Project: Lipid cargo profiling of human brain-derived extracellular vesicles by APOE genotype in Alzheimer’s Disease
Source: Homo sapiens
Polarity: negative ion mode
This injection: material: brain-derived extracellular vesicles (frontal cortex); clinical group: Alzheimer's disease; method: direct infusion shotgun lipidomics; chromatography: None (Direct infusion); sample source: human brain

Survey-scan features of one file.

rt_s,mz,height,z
1,905.657,1.7e5,-
1,657.365,1.6e5,-
1,671.345,1.3e5,-
1,729.565,9.4e4,-
1,752.560,9.2e4,-
2,764.523,1.7e5,-
2,847.554,1.5e5,-
2,973.785,1.5e5,-
2,770.937,1.4e5,-
2,705.435,1.4e5,-
2,926.428,1.3e5,-
2,749.530,1.3e5,-
2,821.631,1.3e5,-
2,975.923,1.2e5,-
2,722.514,1.0e5,-
2,889.581,9.7e4,-
2,892.645,8.6e4,-
3,754.942,1.5e5,-
3,854.936,1.1e5,-
3,943.803,1.1e5,-
3,796.516,1.0e5,-
3,754.576,8.9e4,-
3,634.337,7.8e4,-
3,868.564,7.5e4,-
3,868.537,6.9e4,-
3,720.940,1.7e5,-
3,754.517,1.2e5,-
3,784.512,1.0e5,-
3,899.531,8.9e4,-
3,991.918,8.5e4,-
3,981.556,7.0e4,-
4,565.333,1.4e5,-
4,877.674,1.0e5,-
4,876.652,1.0e5,-
4,841.537,7.8e4,-
4,759.538,1.6e5,-
4,889.673,1.6e5,-
4,798.535,1.5e5,-
4,958.922,1.5e5,-
4,690.946,1.4e5,-
4,584.952,1.1e5,-
4,826.489,1.1e5,-
4,776.437,1.1e5,-
4,805.503,1.0e5,-
4,796.600,8.6e4,-
5,701.532,1.8e5,-
5,861.663,1.5e5,-
5,777.565,1.5e5,-
5,859.663,1.3e5,-
5,560.455,1.1e5,-
5,804.939,1.0e5,-
5,790.940,8.4e4,-
5,574.497,7.4e4,-
5,850.637,1.4e5,1
5,704.945,1.1e5,-
5,992.924,1.1e5,-
5,574.957,8.9e4,-
5,846.659,7.7e4,-
5,591.403,6.4e4,-
6,736.989,1.6e5,-
6,699.981,1.5e5,-
6,865.503,1.5e5,-
6,743.543,1.5e5,-
6,860.539,1.2e5,-
6,710.471,1.2e5,-
6,891.607,1.2e5,-
6,826.559,1.2e5,-
6,871.535,1.1e5,-
6,667.944,1.1e5,-
6,812.509,9.2e4,-
6,916.523,9.2e4,-
6,780.517,9.1e4,-
6,836.620,8.9e4,-
6,867.522,8.8e4,-
6,847.533,6.7e4,-
6,561.356,5.9e4,-
6,567.951,1.0e5,-
7,828.512,1.0e5,-
7,918.544,9.0e4,-
7,769.572,7.9e4,-
7,845.537,7.3e4,-
7,728.562,1.5e5,-
7,742.498,1.5e5,-
7,818.549,1.4e5,-
7,643.448,1.1e5,-
8,865.655,1.7e5,-
8,840.533,1.7e5,-
8,870.551,9.9e4,-
8,763.570,6.9e4,-
8,858.929,1.3e5,-
8,580.363,8.0e4,-
8,782.548,7.4e4,-
8,896.566,6.9e4,-
9,817.504,1.7e5,-
9,845.568,1.7e5,-
9,778.539,1.4e5,-
9,835.568,1.3e5,-
9,918.663,1.2e5,-
9,722.514,1.1e5,-
9,842.549,1.0e5,-
9,631.488,9.8e4,-
9,764.559,9.3e4,-
9,974.789,9.2e4,-
9,876.588,7.6e4,-
9,731.452,7.0e4,-
10,887.611,1.7e5,-
10,821.536,1.7e5,-
10,749.532,1.6e5,-
10,781.537,1.4e5,-
10,780.569,1.3e5,-
10,769.519,1.2e5,-
10,765.527,1.1e5,-
10,912.569,1.1e5,-
10,846.623,1.0e5,-
10,899.531,9.7e4,-
10,728.526,9.5e4,-
10,793.559,9.4e4,-
10,886.509,9.3e4,-
10,756.518,9.1e4,-
10,661.547,7.6e4,-
11,850.556,1.7e5,-
11,871.517,1.0e5,-
11,643.555,8.3e4,-
11,898.545,7.5e4,-
11,807.538,7.4e4,-
11,659.520,6.7e4,-
12,942.809,1.6e5,-
12,814.525,1.4e5,-
12,841.504,1.2e5,-
12,784.513,1.1e5,-
12,868.535,7.5e4,-
12,735.981,6.5e4,-
12,592.363,1.1e5,-
12,822.537,9.3e4,-
12,729.564,8.6e4,-
12,687.152,8.5e4,-
12,658.572,7.6e4,-
12,896.494,7.2e4,-
12,741.438,7.0e4,-
13,567.951,8.5e4,-
14,808.527,9.4e4,-
14,935.671,6.3e4,-
14,752.559,8.9e4,-
14,578.275,8.9e4,-
14,631.508,8.6e4,-
14,591.403,6.8e4,-
16,754.576,7.5e4,-
16,606.378,6.4e4,-
16,630.551,5.7e4,-
16,949.566,7.6e4,-
16,841.536,5.9e4,-
17,812.508,1.0e5,-
17,698.973,9.0e4,-
17,926.933,7.7e4,-
17,763.526,7.2e4,-
17,745.559,1.6e5,-
17,763.511,1.1e5,-
17,914.504,9.5e4,-
17,916.521,8.3e4,-
17,916.621,5.5e4,-
18,596.358,1.0e5,-
18,622.372,8.0e4,-
18,740.012,1.4e5,-
18,823.532,1.2e5,-
18,850.637,1.2e5,-
18,775.533,9.4e4,-
18,655.334,9.1e4,-
18,755.543,9.0e4,-
18,617.948,8.7e4,-
18,800.508,7.8e4,-
18,974.789,7.3e4,-
18,930.536,6.6e4,-
18,858.549,5.8e4,-
19,736.487,1.7e5,-
19,846.622,8.6e4,-
19,806.571,7.6e4,-
19,794.508,7.0e4,-
19,700.988,6.5e4,-
19,674.368,5.9e4,-
19,752.534,7.7e4,-
19,575.948,7.3e4,-
20,658.572,9.0e4,-
20,915.525,9.0e4,-
20,756.519,7.9e4,-
20,809.938,7.8e4,-
20,812.582,7.5e4,-
20,846.659,7.3e4,-
20,960.936,7.0e4,-
20,779.543,7.0e4,-
21,619.918,1.7e5,-
21,749.528,1.0e5,-
21,567.951,9.0e4,-
21,703.506,7.1e4,-
22,818.582,1.2e5,-
22,943.806,6.0e4,-
22,765.527,8.1e4,-
22,868.604,5.6e4,-
23,798.564,1.6e5,-
23,935.670,8.9e4,-
23,914.541,8.4e4,-
